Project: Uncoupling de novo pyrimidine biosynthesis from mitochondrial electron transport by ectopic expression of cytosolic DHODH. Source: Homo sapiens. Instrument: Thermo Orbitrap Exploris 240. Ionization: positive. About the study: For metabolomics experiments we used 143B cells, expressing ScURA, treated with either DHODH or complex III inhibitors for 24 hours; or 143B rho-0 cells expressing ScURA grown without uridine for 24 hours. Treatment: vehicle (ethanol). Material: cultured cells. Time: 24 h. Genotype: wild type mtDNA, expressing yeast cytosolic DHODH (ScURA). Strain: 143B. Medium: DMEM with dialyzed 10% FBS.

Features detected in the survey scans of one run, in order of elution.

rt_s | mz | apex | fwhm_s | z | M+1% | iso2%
21 | 327.008 | 2.8e5 | 45 | - | - | -
22 | 171.149 | 6.5e5 | 31 | - | - | -
23 | 128.954 | 5.5e5 | 4 | - | - | -
25 | 85.076 | 5.4e5 | 4 | - | - | -
25 | 103.087 | 2.4e5 | 4 | - | - | -
25 | 98.071 | 1.2e5 | 4 | - | - | -
31 | 111.092 | 7.0e4 | 4 | - | - | -
42 | 194.085 | 6.4e5 | 18 | - | - | -
47 | 85.076 | 8.1e5 | 3 | - | - | -
47 | 190.107 | 6.5e5 | 18 | - | - | -
47 | 103.087 | 3.1e5 | 3 | - | - | -
47 | 98.071 | 1.9e5 | 3 | - | - | -
56 | 85.076 | 2.5e5 | 4 | - | - | -
56 | 98.071 | 9.6e4 | 4 | - | - | -
58 | 445.165 | 7.8e4 | 37 | 1 | 16 | -
59 | 212.099 | 7.4e4 | 4 | 1 | 16 | -
60 | 85.076 | 7.4e5 | 4 | - | - | -
60 | 103.087 | 2.8e5 | 4 | - | - | -
60 | 98.071 | 1.8e5 | 4 | - | - | -
60 | 101.071 | 9.9e4 | 6 | - | - | -
61 | 190.107 | 7.6e5 | 8 | - | - | -
64 | 475.297 | 7.4e5 | 6 | - | - | -
64 | 550.447 | 6.1e5 | 6 | 1 | 39 | -
64 | 838.560 | 5.8e5 | 7 | 1 | 59 | -
64 | 339.289 | 3.2e5 | 10 | - | - | -
64 | 836.545 | 3.1e5 | 6 | - | - | -
64 | 625.519 | 2.9e5 | 6 | - | - | -
64 | 788.543 | 2.7e5 | 11 | 2 | 68 | -
64 | 385.274 | 2.6e5 | 8 | - | - | -
64 | 812.544 | 2.5e5 | 6 | - | - | -
64 | 884.544 | 2.5e5 | 8 | - | - | -
64 | 885.548 | 2.4e5 | 5 | 1 | 42 | -
64 | 810.529 | 2.2e5 | 6 | - | - | -
64 | 762.528 | 2.1e5 | 7 | - | - | -
64 | 273.149 | 1.8e5 | 6 | - | - | -
64 | 578.478 | 1.4e5 | 8 | - | - | -
64 | 627.535 | 1.2e5 | 6 | - | - | -
65 | 690.458 | 1.0e6 | 7 | 1 | 38 | 13
65 | 87.400 | 7.3e5 | 4 | - | - | -
65 | 554.176 | 6.4e5 | 7 | 1 | 39 | 27
65 | 830.569 | 5.9e5 | 11 | 1 | 69 | -
65 | 706.453 | 5.2e5 | 7 | 1 | 41 | -
65 | 463.131 | 5.0e5 | 8 | 1 | 26 | -
65 | 568.457 | 4.6e5 | 8 | 1 | 51 | -
65 | 746.484 | 4.5e5 | 9 | 1 | 67 | -
65 | 794.572 | 4.0e5 | 12 | - | - | -
65 | 628.195 | 3.7e5 | 7 | - | - | -
65 | 629.196 | 3.4e5 | 6 | 1 | 61 | -
65 | 87.176 | 3.4e5 | 5 | - | - | -
65 | 538.145 | 2.9e5 | 8 | - | - | -
65 | 113.133 | 2.9e5 | 13 | - | - | -
65 | 561.361 | 2.8e5 | 7 | - | - | -
65 | 642.494 | 2.8e5 | 6 | 1 | 45 | -
65 | 688.442 | 2.7e5 | 5 | - | - | -
65 | 612.164 | 2.7e5 | 9 | - | - | -
65 | 672.447 | 2.6e5 | 9 | - | - | -
65 | 480.157 | 2.5e5 | 11 | - | - | -
65 | 774.565 | 2.3e5 | 6 | - | - | -
65 | 419.316 | 2.2e5 | 15 | - | - | -
65 | 814.560 | 2.0e5 | 9 | - | - | -
65 | 371.316 | 1.9e5 | 18 | - | - | -
65 | 880.588 | 1.9e5 | 9 | - | - | -
65 | 655.420 | 1.8e5 | 7 | - | - | -
65 | 74.940 | 1.8e5 | 9 | - | - | -
65 | 752.521 | 1.8e5 | 11 | - | - | -
65 | 744.511 | 1.6e5 | 5 | 2 | 124 | -
65 | 882.600 | 1.3e5 | 9 | - | - | -
65 | 429.240 | 1.1e5 | 4 | - | - | -
66 | 371.101 | 1.0e6 | 8 | 1 | 16 | -
66 | 804.554 | 9.0e5 | 10 | 1 | 43 | -
66 | 536.165 | 8.6e5 | 9 | 1 | 43 | 20
66 | 626.216 | 8.1e5 | 7 | 1 | 52 | 33
66 | 724.528 | 5.9e5 | 14 | - | - | -
66 | 452.337 | 5.8e5 | 15 | 1 | 36 | -
66 | 818.606 | 5.0e5 | 10 | 1 | 62 | -
66 | 767.543 | 4.9e5 | 13 | - | - | -
66 | 436.342 | 4.6e5 | 11 | - | - | -
66 | 854.570 | 4.5e5 | 9 | 1 | 59 | -
66 | 690.544 | 4.3e5 | 14 | - | - | -
66 | 824.582 | 4.1e5 | 7 | 1 | 50 | -
66 | 856.586 | 3.9e5 | 10 | 1 | 46 | -
66 | 389.112 | 3.9e5 | 15 | - | - | -
66 | 860.617 | 3.7e5 | 11 | 1 | 40 | -
66 | 702.507 | 3.5e5 | 6 | - | - | -
66 | 858.601 | 3.5e5 | 10 | 1 | 51 | -
66 | 790.538 | 3.5e5 | 12 | 1 | 53 | 48
66 | 790.575 | 3.4e5 | 11 | 1 | 54 | -
66 | 702.214 | 3.1e5 | 7 | 1 | 40 | 57
66 | 81.394 | 2.9e5 | 13 | - | - | -
66 | 445.120 | 2.8e5 | 6 | - | - | -
66 | 700.235 | 2.6e5 | 8 | 1 | 47 | -
66 | 878.577 | 2.5e5 | 11 | 1 | 70 | -
66 | 826.596 | 2.4e5 | 7 | - | - | -
66 | 637.494 | 2.4e5 | 7 | 1 | 59 | -
66 | 89.619 | 2.4e5 | 11 | - | - | -
66 | 97.821 | 2.3e5 | 12 | - | - | -
66 | 741.526 | 2.2e5 | 11 | - | - | -
66 | 84.285 | 2.1e5 | 10 | - | - | -
66 | 87.064 | 2.1e5 | 10 | - | - | -
66 | 862.631 | 2.1e5 | 10 | - | - | -
